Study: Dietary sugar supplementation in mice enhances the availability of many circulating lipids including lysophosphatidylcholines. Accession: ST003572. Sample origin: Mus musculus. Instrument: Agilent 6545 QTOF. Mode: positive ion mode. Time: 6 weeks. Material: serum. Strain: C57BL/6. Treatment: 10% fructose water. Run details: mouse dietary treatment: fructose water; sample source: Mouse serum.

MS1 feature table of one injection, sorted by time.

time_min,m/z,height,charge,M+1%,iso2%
11.64,804.5,4.7e2,-,-,-
11.64,150.0,3.6e2,-,-,-
11.65,990.7,3.5e2,-,-,-
11.66,440.5,5.2e2,-,-,-
11.67,236.9,3.5e2,-,-,-
11.68,659.5,3.9e2,-,-,-
11.70,682.8,4.7e2,-,-,-
11.72,324.3,9.5e2,-,-,-
11.72,760.5,4.0e2,-,-,-
11.72,456.8,4.3e2,-,-,-
11.75,224.9,3.9e2,-,-,-
11.84,536.4,4.7e2,-,-,-
11.84,748.7,3.5e2,-,-,-
11.85,336.3,1.6e3,1,24,-
11.85,259.2,8.8e2,-,-,-
11.85,388.3,7.5e2,-,-,-
11.85,892.5,3.5e2,-,-,-
11.86,409.3,1.1e3,1,28,-
11.87,472.4,9.8e2,1,51,-
11.87,571.4,4.1e2,-,-,-
11.91,412.9,3.5e2,-,-,-
11.96,304.3,6.1e2,-,-,-
11.96,236.9,5.9e2,-,-,-
11.98,571.4,4.1e2,-,-,-
11.99,456.8,3.6e2,-,-,-
12.00,362.3,5.7e2,-,-,-
12.01,760.5,4.3e2,-,-,-
12.03,723.6,1.0e3,1,43,-
12.06,582.4,5.2e2,-,-,-
12.06,748.6,3.6e2,-,-,-
12.07,892.5,3.8e2,-,-,-
12.08,596.4,4.0e2,-,-,-
12.08,434.8,3.7e2,-,-,-
12.08,474.4,3.6e2,-,-,-
12.08,549.4,3.5e2,-,-,-
12.10,456.8,4.4e2,-,-,-
12.11,660.8,6.8e2,-,-,-
12.14,729.6,1.2e3,1,30,-
12.14,324.3,3.8e2,-,-,-
12.15,836.8,4.5e2,-,-,-
12.15,412.9,3.5e2,-,-,-
12.16,286.9,3.8e2,-,-,-
12.17,283.3,1.1e3,-,-,-
12.18,458.4,1.1e3,1,38,-
12.19,880.7,3.4e2,-,-,-
12.20,325.3,4.3e2,-,-,-
12.21,1094.9,8.9e2,-,-,-
12.22,858.7,3.5e2,-,-,-
12.23,1094.6,7.3e2,-,-,-
12.23,1094.5,4.1e2,-,-,-
12.25,1095.3,6.5e2,-,-,-
12.28,684.6,2.3e3,1,39,-
12.32,473.2,8.5e2,-,-,-
12.32,1095.0,7.7e2,-,-,-
12.33,711.4,2.2e3,-,-,-
12.33,679.4,7.7e2,-,-,-
12.35,1095.5,5.2e2,-,-,-
12.35,819.3,4.2e2,-,-,-
12.36,1241.6,8.8e2,1,74,-
12.36,750.5,8.6e2,1,55,-
12.36,1279.6,6.7e2,1,71,-
12.37,1258.6,1.5e3,1,83,-
12.37,565.2,8.5e2,-,-,-
12.37,841.2,5.4e2,-,-,-
12.37,662.3,3.5e2,-,-,-
12.38,902.6,9.4e2,1,42,-
12.38,283.3,6.5e2,-,-,-
12.38,681.4,3.9e2,-,-,-
12.39,680.4,8.9e2,1,43,-
12.40,661.3,1.0e3,-,-,-
12.40,371.3,4.5e2,-,-,-
12.41,892.5,3.6e2,-,-,-
12.51,848.5,4.3e2,-,-,-
12.59,528.4,3.7e2,-,-,-
12.59,858.7,3.5e2,-,-,-
12.63,596.5,2.4e3,1,38,-
12.64,385.2,7.7e2,-,-,-
12.64,421.3,5.6e2,-,-,-
12.64,638.3,4.8e2,-,-,-
12.64,593.6,4.7e2,-,-,-
12.64,704.5,3.9e2,-,-,-
12.64,430.4,3.4e2,-,-,-
12.65,616.8,7.6e2,-,-,-
12.65,712.5,6.6e2,1,72,-
12.65,281.3,3.5e2,-,-,-
12.66,660.5,3.9e2,-,-,-
12.67,283.3,2.3e3,-,-,-
12.67,1094.9,7.0e2,-,-,-
12.67,278.2,4.2e2,-,-,-
12.67,391.2,3.7e2,-,-,-
12.68,642.4,9.1e2,-,-,-
12.68,593.6,8.7e2,-,-,-
12.68,669.4,4.4e2,-,-,-
12.68,748.8,4.4e2,-,-,-
12.69,645.6,2.3e3,1,42,23
12.69,305.3,7.5e2,-,-,-
12.69,350.3,6.1e2,-,-,-
12.69,621.3,4.7e2,-,-,-
12.69,632.8,4.1e2,-,-,-
12.69,371.2,4.0e2,-,-,-
